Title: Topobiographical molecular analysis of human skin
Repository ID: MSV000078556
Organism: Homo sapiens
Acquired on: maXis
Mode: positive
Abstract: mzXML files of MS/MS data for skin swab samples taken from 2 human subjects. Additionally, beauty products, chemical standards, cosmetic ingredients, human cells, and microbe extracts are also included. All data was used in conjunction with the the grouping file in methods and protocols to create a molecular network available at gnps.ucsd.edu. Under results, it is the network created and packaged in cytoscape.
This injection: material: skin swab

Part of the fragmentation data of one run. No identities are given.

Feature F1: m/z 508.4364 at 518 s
(97.098 5%)
(113.130 5%)
(117.087 5%)
(131.105 6%)
(133.087 17%)
(134.090 5%)
(177.110 5%)
(191.101 5%)
(209.119 7%)
(221.134 5%)
(239.144 37%)
(263.199 6%)
(265.248 5%)
(267.269 5%)
(269.242 5%)
(341.336 17%)
(369.245 5%)
(403.382 5%)
(445.781 5%)
(447.394 5%)
(466.359 5%)
(487.674 6%)
(489.423 5%)
(491.149 5%)
(491.428 100%)
(492.430 29%)
(493.383 8%)
(493.435 13%)

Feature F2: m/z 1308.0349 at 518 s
(185.129 3%)
(193.097 3%)
(235.120 3%)
(309.269 3%)
(413.382 3%)
(421.412 3%)
(429.369 15%)
(430.373 9%)
(441.205 3%)
(451.352 100%)
(451.424 5%)
(452.354 40%)
(452.414 4%)
(453.251 3%)
(453.359 6%)
(462.230 3%)
(469.364 25%)
(470.365 15%)
(493.381 3%)
(549.320 3%)
(651.435 3%)
(806.598 3%)
(849.386 3%)
(879.719 64%)
(880.723 43%)
(881.716 22%)
(882.736 6%)
(1099.644 3%)

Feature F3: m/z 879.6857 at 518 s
(115.114 8%)
(177.092 12%)
(179.090 6%)
(201.102 11%)
(203.173 6%)
(240.134 7%)
(251.095 7%)
(289.121 6%)
(309.272 7%)
(337.097 7%)
(341.269 17%)
(365.133 11%)
(377.190 9%)
(411.210 6%)
(429.375 7%)
(430.373 9%)
(433.248 7%)
(451.350 100%)
(452.352 51%)
(453.361 16%)
(469.361 57%)
(471.372 12%)
(492.376 11%)
(533.378 15%)
(534.376 16%)
(535.386 6%)
(541.379 10%)
(865.670 9%)

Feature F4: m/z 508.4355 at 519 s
(119.090 7%)
(121.100 8%)
(131.105 6%)
(133.084 10%)
(141.165 6%)
(142.965 6%)
(163.106 7%)
(177.090 7%)
(177.110 17%)
(187.145 6%)
(233.225 6%)
(239.145 23%)
(240.153 6%)
(253.285 5%)
(341.338 16%)
(350.309 6%)
(369.236 7%)
(451.357 7%)
(464.291 5%)
(465.296 5%)
(477.877 6%)
(491.428 100%)
(492.431 23%)
(493.443 13%)
(494.438 5%)
(505.346 5%)
(506.390 6%)
(508.438 7%)

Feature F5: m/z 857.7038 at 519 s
(93.066 5%)
(105.070 4%)
(107.085 8%)
(119.085 5%)
(125.133 4%)
(137.125 5%)
(141.124 5%)
(157.095 4%)
(159.079 5%)
(175.106 5%)
(177.088 4%)
(177.184 5%)
(250.264 4%)
(271.200 5%)
(277.225 5%)
(281.102 5%)
(303.262 6%)
(313.276 5%)
(328.223 5%)
(365.135 7%)
(411.358 16%)
(423.374 5%)
(429.370 100%)
(430.375 35%)
(431.382 9%)
(447.311 4%)
(619.350 5%)
(854.670 5%)

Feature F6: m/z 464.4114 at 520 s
(107.066 4%)
(117.091 4%)
(118.094 4%)
(133.084 10%)
(134.087 4%)
(149.054 5%)
(151.090 4%)
(159.107 4%)
(161.122 5%)
(177.109 9%)
(193.132 6%)
(195.121 38%)
(196.118 4%)
(197.127 4%)
(217.082 4%)
(227.162 5%)
(253.286 7%)
(261.245 5%)
(297.312 4%)
(301.126 4%)
(313.310 4%)
(341.336 8%)
(355.141 4%)
(403.381 7%)
(447.401 100%)
(447.460 4%)
(448.407 43%)
(449.410 5%)

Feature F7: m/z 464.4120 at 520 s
(99.116 6%)
(117.093 5%)
(133.001 5%)
(133.084 16%)
(141.164 4%)
(158.081 5%)
(163.140 4%)
(177.111 8%)
(178.118 4%)
(195.120 33%)
(197.227 5%)
(211.243 4%)
(238.114 5%)
(239.226 4%)
(253.292 10%)
(255.271 7%)
(269.223 4%)
(300.037 5%)
(323.221 5%)
(333.899 4%)
(341.340 4%)
(359.346 4%)
(432.376 4%)
(447.401 100%)
(448.405 29%)
(449.409 10%)
(450.410 5%)
(461.342 4%)

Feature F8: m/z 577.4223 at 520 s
(115.109 30%)
(117.088 14%)
(173.150 34%)
(175.130 12%)
(227.197 17%)
(231.193 21%)
(233.079 16%)
(241.198 10%)
(261.105 24%)
(269.724 10%)
(273.175 10%)
(298.737 20%)
(327.755 18%)
(337.105 23%)
(338.105 22%)
(357.769 11%)
(365.137 16%)
(369.280 11%)
(371.237 12%)
(395.371 11%)
(505.344 11%)
(565.056 11%)
(568.931 100%)
(569.441 44%)
(569.937 33%)
(570.490 11%)
(571.406 24%)
(571.909 20%)

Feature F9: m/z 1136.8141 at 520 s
(92.066 77%)
(117.088 81%)
(118.094 100%)
(128.061 92%)
(232.194 100%)
(250.211 77%)
(255.052 96%)
(290.913 92%)
(295.225 96%)
(301.209 77%)
(302.124 77%)
(309.278 81%)
(337.102 88%)
(338.112 81%)
(349.279 85%)
(366.166 92%)
(406.315 96%)
(443.301 81%)
(515.294 85%)
(521.214 81%)
(578.416 96%)
(581.315 81%)
(589.385 81%)
(619.420 77%)
(786.478 85%)
(808.577 81%)
(1002.479 85%)
(1125.602 85%)

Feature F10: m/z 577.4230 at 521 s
(115.110 14%)
(117.089 8%)
(173.152 40%)
(174.152 9%)
(175.132 13%)
(231.195 14%)
(233.175 9%)
(241.195 6%)
(261.106 7%)
(269.715 19%)
(290.241 7%)
(298.743 10%)
(327.758 14%)
(331.216 6%)
(337.102 14%)
(365.129 19%)
(370.262 5%)
(405.323 6%)
(406.319 6%)
(568.931 80%)
(569.433 100%)
(569.931 39%)
(570.432 10%)
(571.407 22%)
(571.913 13%)
(572.411 6%)
(574.545 6%)
(575.429 7%)

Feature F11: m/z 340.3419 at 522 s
(105.032 40%)
(163.075 100%)
(163.142 13%)
(233.222 16%)
(239.020 13%)
(257.891 15%)
(301.074 16%)
(325.879 15%)
(337.099 13%)
(338.103 66%)

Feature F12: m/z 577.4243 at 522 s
(115.110 35%)
(117.089 13%)
(173.152 24%)
(175.128 9%)
(231.194 14%)
(233.175 6%)
(262.105 7%)
(269.719 14%)
(272.190 6%)
(289.233 6%)
(291.216 8%)
(298.736 8%)
(299.733 8%)
(327.757 7%)
(328.264 9%)
(337.098 18%)
(347.279 13%)
(365.135 17%)
(366.133 11%)
(483.355 6%)
(568.932 100%)
(569.435 75%)
(569.935 27%)
(570.438 11%)
(571.411 27%)
(571.909 17%)
(572.407 14%)
(575.487 6%)

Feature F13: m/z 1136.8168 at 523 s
(115.109 77%)
(117.089 83%)
(173.151 68%)
(213.122 43%)
(215.127 43%)
(221.046 40%)
(223.105 38%)
(231.195 100%)
(256.230 43%)
(267.107 49%)
(271.236 42%)
(285.243 47%)
(290.234 42%)
(298.173 53%)
(309.279 40%)
(322.096 42%)
(347.288 47%)
(357.204 43%)
(394.160 40%)
(466.205 43%)
(468.375 42%)
(545.287 40%)
(560.527 40%)
(571.315 40%)
(683.453 40%)
(765.465 43%)
(816.907 51%)
(1133.846 43%)

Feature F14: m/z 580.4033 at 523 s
(115.110 10%)
(116.120 9%)
(117.090 34%)
(159.134 7%)
(173.151 32%)
(231.190 14%)
(233.172 13%)
(241.197 8%)
(243.178 8%)
(269.716 16%)
(271.223 6%)
(289.236 11%)
(298.739 9%)
(299.232 8%)
(328.259 7%)
(337.100 10%)
(365.130 6%)
(568.930 70%)
(569.434 35%)
(569.930 15%)
(570.437 13%)
(571.410 24%)
(571.913 15%)
(572.416 9%)
(577.446 90%)
(577.944 100%)
(578.383 7%)
(578.447 54%)

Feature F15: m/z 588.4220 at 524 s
(101.060 9%)
(111.042 13%)
(112.046 8%)
(129.053 16%)
(173.115 7%)
(185.118 14%)
(196.136 8%)
(201.109 46%)
(202.111 7%)
(204.123 7%)
(213.144 8%)
(251.161 9%)
(267.155 7%)
(269.190 9%)
(285.129 8%)
(293.201 8%)
(295.224 13%)
(313.233 100%)
(314.235 27%)
(331.260 9%)
(337.095 8%)
(383.348 9%)
(441.282 8%)
(442.279 8%)
(459.296 8%)
(525.411 8%)
(571.418 20%)
(572.442 13%)

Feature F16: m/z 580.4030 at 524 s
(115.111 13%)
(117.090 9%)
(173.152 32%)
(175.130 12%)
(214.151 7%)
(231.192 24%)
(232.198 12%)
(233.169 11%)
(243.173 19%)
(255.153 7%)
(267.153 12%)
(269.717 11%)
(270.224 7%)
(272.194 9%)
(289.233 9%)
(298.738 14%)
(357.778 10%)
(365.131 8%)
(485.340 9%)
(568.929 50%)
(569.434 40%)
(569.937 16%)
(570.432 10%)
(571.413 14%)
(571.903 14%)
(577.445 100%)
(577.945 90%)
(578.446 45%)

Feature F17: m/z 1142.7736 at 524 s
(173.128 14%)
(173.154 17%)
(194.100 23%)
(280.908 14%)
(311.954 20%)
(313.114 17%)
(335.215 17%)
(337.094 22%)
(345.118 18%)
(365.127 22%)
(366.157 16%)
(403.266 16%)
(404.913 17%)
(443.195 14%)
(521.209 17%)
(552.488 15%)
(556.496 15%)
(605.447 14%)
(617.447 25%)
(645.456 17%)
(671.432 17%)
(791.481 16%)
(842.349 16%)
(1122.824 15%)
(1137.862 55%)
(1138.861 100%)
(1139.868 37%)
(1140.865 28%)

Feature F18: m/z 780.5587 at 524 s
(108.087 7%)
(115.112 15%)
(171.096 7%)
(173.155 9%)
(197.025 8%)
(226.949 8%)
(255.226 28%)
(263.206 8%)
(283.260 8%)
(284.262 10%)
(289.239 7%)
(298.276 7%)
(325.206 9%)
(337.101 65%)
(338.105 9%)
(339.108 8%)
(343.145 11%)
(365.133 100%)
(366.139 19%)
(427.275 10%)
(451.263 8%)
(487.321 8%)
(543.395 9%)
(765.768 8%)
(773.097 8%)
(776.578 8%)
(777.572 13%)
(778.681 10%)

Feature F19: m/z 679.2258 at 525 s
(121.098 3%)
(233.113 3%)
(233.143 3%)
(261.109 9%)
(265.132 3%)
(267.152 3%)
(283.262 8%)
(284.261 4%)
(298.740 3%)
(304.073 3%)
(319.266 3%)
(321.109 3%)
(321.155 3%)
(330.236 3%)
(334.203 3%)
(335.208 3%)
(337.101 46%)
(338.108 8%)
(340.331 3%)
(365.076 3%)
(365.134 100%)
(366.137 17%)
(367.138 5%)
(392.358 3%)
(535.347 3%)
(613.449 4%)
(677.447 5%)
(677.617 3%)

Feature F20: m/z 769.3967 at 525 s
(105.031 3%)
(147.116 4%)
(149.057 4%)
(163.079 4%)
(181.132 4%)
(189.158 4%)
(203.183 4%)
(221.078 4%)
(231.201 4%)
(253.188 3%)
(264.262 4%)
(333.147 4%)
(338.115 6%)
(353.061 4%)
(365.133 100%)
(366.134 23%)
(367.140 11%)
(381.106 4%)
(405.246 4%)
(453.319 4%)
(455.366 5%)
(456.355 4%)
(522.472 4%)
(533.374 4%)
(705.479 4%)
(757.052 4%)
(767.162 4%)
(767.542 4%)

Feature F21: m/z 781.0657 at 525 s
(113.069 5%)
(117.088 5%)
(163.072 13%)
(163.112 5%)
(167.179 5%)
(173.151 12%)
(174.139 5%)
(176.131 5%)
(231.189 6%)
(239.085 5%)
(243.096 6%)
(255.230 10%)
(283.256 10%)
(300.281 5%)
(329.221 7%)
(337.103 20%)
(340.063 5%)
(365.134 100%)
(366.138 25%)
(388.207 5%)
(427.283 8%)
(441.296 5%)
(466.365 7%)
(565.443 6%)
(777.531 8%)
(777.554 6%)
(778.672 5%)
(779.497 14%)

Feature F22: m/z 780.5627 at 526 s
(115.110 6%)
(147.112 4%)
(149.096 4%)
(175.132 6%)
(215.141 4%)
(231.190 5%)
(232.203 4%)
(233.175 5%)
(255.225 5%)
(256.234 6%)
(295.223 4%)
(325.196 5%)
(333.202 4%)
(337.103 24%)
(338.102 7%)
(343.156 13%)
(360.184 5%)
(365.134 100%)
(366.139 26%)
(367.137 6%)
(381.119 4%)
(427.276 6%)
(473.866 4%)
(535.468 4%)
(777.561 5%)
(777.626 4%)
(777.755 4%)
(778.674 11%)

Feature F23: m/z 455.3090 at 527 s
(109.098 4%)
(113.058 4%)
(129.051 5%)
(147.109 5%)
(165.091 5%)
(175.013 100%)
(176.017 10%)
(177.019 5%)
(181.113 5%)
(193.021 14%)
(221.138 5%)
(244.228 5%)
(299.180 5%)
(301.155 5%)
(308.258 5%)
(315.170 10%)
(329.236 5%)
(337.093 4%)
(414.184 5%)
(421.328 3%)
(441.315 5%)
(453.209 5%)

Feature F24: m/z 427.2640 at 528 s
(103.020 14%)
(109.069 18%)
(127.074 24%)
(128.079 19%)
(137.137 14%)
(147.119 19%)
(188.172 15%)
(204.189 15%)
(209.153 13%)
(215.177 15%)
(223.108 13%)
(233.228 19%)
(241.211 17%)
(245.234 12%)
(263.225 24%)
(307.261 100%)
(308.259 12%)
(309.274 15%)
(365.144 19%)
(371.343 14%)
(385.228 15%)
(391.359 15%)
(409.353 13%)
(411.347 47%)
(424.205 14%)
(425.266 10%)
(425.375 12%)

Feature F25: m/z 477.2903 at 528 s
(105.031 26%)
(105.066 19%)
(143.069 24%)
(158.105 24%)
(177.125 23%)
(196.999 18%)
(223.138 25%)
(237.216 19%)
(261.114 21%)
(298.225 23%)
(319.145 22%)
(337.096 19%)
(337.152 100%)
(346.287 22%)
(415.171 19%)
(422.373 19%)
(441.373 22%)
(442.376 23%)
(457.430 21%)
(475.073 22%)
(475.173 23%)
(475.312 19%)
(475.346 30%)

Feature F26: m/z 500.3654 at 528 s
(121.098 5%)
(137.091 8%)
(141.164 7%)
(175.013 100%)
(175.064 5%)
(176.016 9%)
(177.013 4%)
(177.090 15%)
(179.112 6%)
(199.172 4%)
(215.136 4%)
(221.141 4%)
(239.235 6%)
(263.245 5%)
(264.239 6%)
(281.252 5%)
(285.156 4%)
(315.165 21%)
(317.163 5%)
(329.171 4%)
(338.099 8%)
(357.160 5%)
(365.126 5%)
(365.272 5%)
(366.135 6%)
(455.321 12%)
(457.209 5%)
(465.416 5%)

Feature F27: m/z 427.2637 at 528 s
(97.094 37%)
(107.081 37%)
(119.081 37%)
(121.103 46%)
(127.073 80%)
(137.134 54%)
(153.089 37%)
(155.085 37%)
(168.145 43%)
(173.099 57%)
(193.154 46%)
(205.193 37%)
(206.185 41%)
(219.167 43%)
(231.210 39%)
(267.174 63%)
(272.239 39%)
(273.218 46%)
(319.294 46%)
(367.148 39%)
(383.096 39%)
(385.350 41%)
(409.341 100%)
(410.348 68%)
(411.349 59%)
(424.463 41%)
(425.285 56%)
(425.362 41%)

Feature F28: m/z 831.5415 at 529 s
(156.818 9%)
(159.097 7%)
(165.088 7%)
(169.001 7%)
(197.121 7%)
(227.132 7%)
(269.240 7%)
(310.285 7%)
(313.273 10%)
(330.175 9%)
(365.134 10%)
(370.309 7%)
(378.340 7%)
(381.099 11%)
(399.336 7%)
(406.307 9%)
(407.313 14%)
(415.362 7%)
(427.279 100%)
(428.283 31%)
(429.290 12%)
(429.376 8%)
(430.295 9%)
(441.319 8%)
(445.308 9%)
(549.358 7%)
(683.532 8%)
(829.600 11%)

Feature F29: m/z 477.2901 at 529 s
(111.044 13%)
(135.006 15%)
(151.147 12%)
(157.100 13%)
(175.014 28%)
(176.018 35%)
(177.019 18%)
(178.023 12%)
(196.990 12%)
(197.992 14%)
(215.005 13%)
(233.076 16%)
(241.155 10%)
(292.264 13%)
(337.092 21%)
(337.152 100%)
(338.104 12%)
(338.156 21%)
(338.236 12%)
(347.102 12%)
(421.339 15%)
(443.221 12%)
(457.335 13%)
(463.368 12%)
(475.364 12%)
(475.425 12%)

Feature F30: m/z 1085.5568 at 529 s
(111.042 43%)
(177.087 100%)
(179.093 32%)
(209.076 32%)
(217.106 32%)
(231.192 32%)
(293.220 32%)
(341.272 68%)
(342.268 45%)
(355.190 42%)
(383.221 41%)
(401.225 47%)
(545.229 47%)
(599.272 91%)
(631.461 39%)
(663.472 41%)
(709.409 95%)
(710.405 45%)
(764.467 42%)
(799.376 51%)
(800.390 64%)
(945.432 43%)
(963.560 55%)
(964.558 42%)
(1080.657 38%)
(1081.656 43%)
(1082.646 51%)
(1083.911 42%)

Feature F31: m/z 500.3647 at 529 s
(95.044 3%)
(113.014 4%)
(131.089 3%)
(147.027 3%)
(164.111 3%)
(175.013 100%)
(176.017 13%)
(177.021 3%)
(177.066 4%)
(178.092 3%)
(193.024 7%)
(194.029 3%)
(251.041 3%)
(261.108 5%)
(283.256 3%)
(285.260 3%)
(309.925 3%)
(315.170 29%)
(316.173 11%)
(365.138 3%)
(437.351 2%)
(441.294 4%)
(455.327 15%)
(456.332 2%)
(463.288 5%)
(485.399 3%)
(498.396 3%)

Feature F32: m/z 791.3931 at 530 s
(105.072 2%)
(107.083 3%)
(117.065 2%)
(121.063 2%)
(135.114 2%)
(155.122 3%)
(173.152 2%)
(196.997 3%)
(217.085 2%)
(223.132 2%)
(233.173 3%)
(246.080 3%)
(260.234 2%)
(261.244 2%)
(269.246 3%)
(282.173 2%)
(309.278 5%)
(337.102 100%)
(338.105 24%)
(339.110 4%)
(347.257 2%)
(365.132 12%)
(366.127 4%)
(412.369 3%)
(449.336 4%)
(560.359 2%)
(647.419 3%)
(788.529 2%)

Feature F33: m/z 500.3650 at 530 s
(121.103 2%)
(169.123 2%)
(175.014 100%)
(176.016 6%)
(177.022 3%)
(193.023 5%)
(209.156 2%)
(261.109 2%)
(265.139 3%)
(315.171 35%)
(316.172 3%)
(337.111 5%)
(455.325 14%)
(456.336 5%)
(457.339 2%)

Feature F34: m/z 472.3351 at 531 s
(95.046 2%)
(141.162 2%)
(175.014 100%)
(176.017 10%)
(193.025 3%)
(315.170 36%)
(316.172 6%)
(455.328 8%)
(456.328 3%)

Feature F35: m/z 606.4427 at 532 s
(115.110 19%)
(117.087 37%)
(135.078 17%)
(143.103 17%)
(173.153 17%)
(178.103 21%)
(185.115 25%)
(205.173 21%)
(219.212 17%)
(231.191 28%)
(261.113 26%)
(263.190 17%)
(267.152 23%)
(269.709 17%)
(298.728 28%)
(301.223 18%)
(327.760 18%)
(365.133 61%)
(366.135 17%)
(415.326 18%)
(423.367 23%)
(441.295 20%)
(597.953 100%)
(598.459 55%)
(598.953 30%)
(600.440 23%)
(603.368 18%)
(604.454 26%)

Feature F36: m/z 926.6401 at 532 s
(157.005 6%)
(173.150 5%)
(175.013 99%)
(175.138 4%)
(176.017 10%)
(193.023 5%)
(267.154 6%)
(315.170 48%)
(316.172 7%)
(317.179 5%)
(337.106 6%)
(365.129 7%)
(421.332 4%)
(455.326 100%)
(456.331 41%)
(457.332 15%)
(471.335 19%)
(472.341 7%)
(476.397 5%)
(477.309 32%)
(478.318 6%)
(500.376 6%)
(505.384 5%)
(506.386 5%)
(923.020 4%)
(924.006 5%)
(924.414 4%)
(924.769 6%)

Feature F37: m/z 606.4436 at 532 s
(115.109 31%)
(117.089 30%)
(173.151 50%)
(175.130 18%)
(185.112 27%)
(231.194 14%)
(233.171 10%)
(261.107 11%)
(262.115 12%)
(267.153 19%)
(269.724 14%)
(289.229 12%)
(298.740 10%)
(299.245 11%)
(365.132 45%)
(366.132 14%)
(429.275 11%)
(477.307 18%)
(482.853 14%)
(495.289 23%)
(586.432 9%)
(597.954 100%)
(598.453 93%)
(598.957 21%)
(600.425 22%)
(600.923 12%)
(603.453 9%)
(604.467 9%)

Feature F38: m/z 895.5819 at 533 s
(136.121 5%)
(175.015 23%)
(255.242 4%)
(267.162 6%)
(283.266 6%)
(299.169 5%)
(303.127 4%)
(317.191 5%)
(318.048 4%)
(337.148 12%)
(365.151 5%)
(427.257 5%)
(441.296 100%)
(442.294 36%)
(443.303 6%)
(455.314 6%)
(455.341 7%)
(477.307 77%)
(478.310 20%)
(479.324 8%)
(497.367 7%)
(555.226 5%)
(598.369 5%)
(730.490 5%)
(858.649 5%)
(892.742 7%)
(893.588 6%)
(893.769 7%)

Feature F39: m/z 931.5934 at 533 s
(116.054 3%)
(175.014 24%)
(176.016 6%)
(185.132 3%)
(193.023 4%)
(196.997 3%)
(213.093 3%)
(233.113 3%)
(315.168 9%)
(337.109 3%)
(337.151 7%)
(338.156 4%)
(365.126 3%)
(366.131 5%)
(442.334 3%)
(455.322 20%)
(456.327 15%)
(457.338 10%)
(477.307 100%)
(478.309 35%)
(479.312 4%)
(480.307 3%)
(481.362 6%)
(482.367 5%)
(495.318 3%)
(518.333 3%)
(553.330 3%)
(911.644 3%)

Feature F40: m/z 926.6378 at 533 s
(115.108 2%)
(149.091 2%)
(175.013 46%)
(176.014 4%)
(191.096 3%)
(193.121 4%)
(261.108 3%)
(262.109 4%)
(269.245 3%)
(315.170 18%)
(316.171 4%)
(337.149 3%)
(365.128 4%)
(453.950 2%)
(455.326 100%)
(456.328 30%)
(457.327 3%)
(462.303 2%)
(471.337 13%)
(472.347 4%)
(477.307 30%)
(478.309 8%)
(505.387 4%)
(619.390 3%)
(909.657 7%)
(910.653 4%)
(922.008 4%)
(924.009 2%)

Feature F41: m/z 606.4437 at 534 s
(111.042 7%)
(115.109 35%)
(117.088 17%)
(173.152 34%)
(174.155 8%)
(175.126 11%)
(185.135 7%)
(212.174 8%)
(215.128 11%)
(231.193 12%)
(233.172 10%)
(269.716 21%)
(327.760 8%)
(328.255 9%)
(336.763 8%)
(365.131 12%)
(366.134 10%)
(407.291 8%)
(495.291 29%)
(597.951 100%)
(598.456 51%)
(598.953 27%)
(599.454 12%)
(600.428 15%)
(600.934 12%)
(601.436 8%)
(603.457 7%)
(604.469 8%)

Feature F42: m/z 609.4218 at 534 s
(115.109 3%)
(117.090 7%)
(135.115 4%)
(173.151 19%)
(174.154 3%)
(175.129 5%)
(231.191 10%)
(233.171 6%)
(267.153 4%)
(269.714 6%)
(279.188 3%)
(289.234 3%)
(299.238 3%)
(371.237 6%)
(423.359 7%)
(424.359 3%)
(495.288 8%)
(597.949 19%)
(598.453 12%)
(598.956 5%)
(600.433 5%)
(601.438 3%)
(606.401 3%)
(606.466 56%)
(606.966 46%)
(607.313 3%)
(607.415 100%)
(607.466 26%)

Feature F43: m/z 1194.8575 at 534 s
(115.073 65%)
(117.089 71%)
(132.085 74%)
(135.001 59%)
(165.070 65%)
(173.148 82%)
(174.157 88%)
(178.070 74%)
(183.101 71%)
(231.192 71%)
(233.170 68%)
(285.160 68%)
(312.980 62%)
(319.148 62%)
(327.225 62%)
(337.102 71%)
(403.246 76%)
(441.290 79%)
(456.333 71%)
(465.295 65%)
(494.569 100%)
(615.458 65%)
(615.540 68%)
(617.470 97%)
(723.482 74%)
(735.980 68%)
(741.584 76%)
(961.343 68%)

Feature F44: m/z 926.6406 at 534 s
(141.161 3%)
(175.013 100%)
(176.017 9%)
(177.066 3%)
(193.022 5%)
(261.106 8%)
(262.106 4%)
(269.241 4%)
(315.167 32%)
(316.171 7%)
(333.186 3%)
(337.147 9%)
(348.257 3%)
(455.325 86%)
(456.210 3%)
(456.329 23%)
(457.326 6%)
(471.341 9%)
(473.336 3%)
(475.302 3%)
(477.308 36%)
(478.312 3%)
(505.378 3%)
(629.401 4%)
(685.440 5%)
(686.447 4%)
(909.644 5%)
(926.632 3%)

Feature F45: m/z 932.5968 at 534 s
(107.048 3%)
(115.092 3%)
(175.015 7%)
(176.030 4%)
(196.995 5%)
(203.141 3%)
(219.170 8%)
(237.124 3%)
(267.152 4%)
(268.160 4%)
(315.115 3%)
(337.149 9%)
(338.149 4%)
(365.131 4%)
(415.172 3%)
(416.178 3%)
(455.327 4%)
(457.330 5%)
(475.324 3%)
(476.317 4%)
(477.307 100%)
(478.310 35%)
(479.306 8%)
(480.407 3%)
(527.309 5%)
(750.430 4%)
(873.632 4%)
(929.723 4%)

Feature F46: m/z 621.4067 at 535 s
(119.094 51%)
(133.081 51%)
(147.116 44%)
(157.102 56%)
(186.115 47%)
(193.149 51%)
(203.022 47%)
(225.123 49%)
(227.201 56%)
(261.097 53%)
(272.196 53%)
(280.155 60%)
(283.239 49%)
(306.894 51%)
(310.285 47%)
(337.274 51%)
(368.268 49%)
(384.369 47%)
(400.381 51%)
(455.361 47%)
(456.303 47%)
(606.566 67%)
(612.466 56%)
(617.419 49%)
(617.475 47%)
(619.415 71%)
(619.481 82%)
(619.553 100%)

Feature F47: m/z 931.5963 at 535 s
(95.083 3%)
(105.068 3%)
(141.161 3%)
(173.157 4%)
(175.012 20%)
(176.021 4%)
(203.178 3%)
(219.171 4%)
(233.182 4%)
(269.146 3%)
(311.249 3%)
(337.101 3%)
(337.150 7%)
(366.137 4%)
(415.175 3%)
(416.168 3%)
(455.326 20%)
(456.327 17%)
(457.329 11%)
(473.355 6%)
(475.372 4%)
(477.308 100%)
(478.311 22%)
(479.313 4%)
(487.380 3%)
(526.419 3%)
(555.394 3%)
(917.671 3%)

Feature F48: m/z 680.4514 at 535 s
(167.102 6%)
(228.269 5%)
(231.195 5%)
(261.106 40%)
(267.156 5%)
(283.258 6%)
(308.109 6%)
(327.077 19%)
(328.079 15%)
(337.101 38%)
(337.884 5%)
(338.105 15%)
(365.132 77%)
(366.140 17%)
(383.137 47%)
(384.143 13%)
(439.199 51%)
(440.205 21%)
(495.265 25%)
(496.273 8%)
(497.268 6%)
(607.392 19%)
(608.388 8%)
(609.379 6%)
(663.449 100%)
(663.529 9%)
(664.454 55%)
(665.461 9%)

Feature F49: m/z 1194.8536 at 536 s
(115.119 59%)
(117.070 41%)
(117.091 43%)
(173.152 41%)
(175.017 37%)
(195.132 39%)
(226.946 41%)
(231.191 68%)
(233.176 41%)
(253.223 39%)
(276.165 44%)
(289.236 41%)
(367.144 43%)
(369.235 46%)
(399.277 44%)
(483.343 41%)
(536.410 100%)
(566.413 41%)
(577.449 41%)
(578.328 39%)
(611.926 46%)
(617.432 46%)
(663.453 57%)
(743.514 44%)
(893.610 39%)
(1178.942 43%)
(1191.845 44%)
(1192.889 52%)

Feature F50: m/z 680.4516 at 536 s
(147.115 5%)
(225.123 5%)
(251.041 6%)
(261.109 22%)
(262.106 5%)
(327.076 31%)
(328.079 12%)
(337.102 37%)
(338.108 11%)
(363.166 6%)
(365.133 62%)
(366.136 13%)
(367.140 6%)
(383.139 44%)
(384.141 18%)
(384.187 6%)
(385.142 5%)
(439.201 45%)
(440.203 17%)
(441.199 8%)
(495.264 19%)
(496.268 5%)
(607.386 11%)
(608.384 7%)
(663.452 100%)
(664.457 58%)
(665.460 13%)
(666.455 5%)

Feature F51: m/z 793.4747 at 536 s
(93.070 5%)
(111.044 3%)
(129.053 5%)
(147.112 3%)
(175.017 3%)
(209.122 3%)
(283.266 3%)
(301.685 3%)
(313.234 3%)
(314.234 4%)
(337.104 100%)
(337.193 4%)
(338.105 30%)
(362.307 3%)
(365.134 6%)
(369.149 4%)
(385.216 3%)
(455.314 3%)
(477.301 4%)
(481.270 7%)
(482.274 5%)
(553.325 3%)
(569.251 4%)
(681.381 12%)
(682.380 5%)
(709.541 3%)
(761.561 4%)
(789.541 4%)
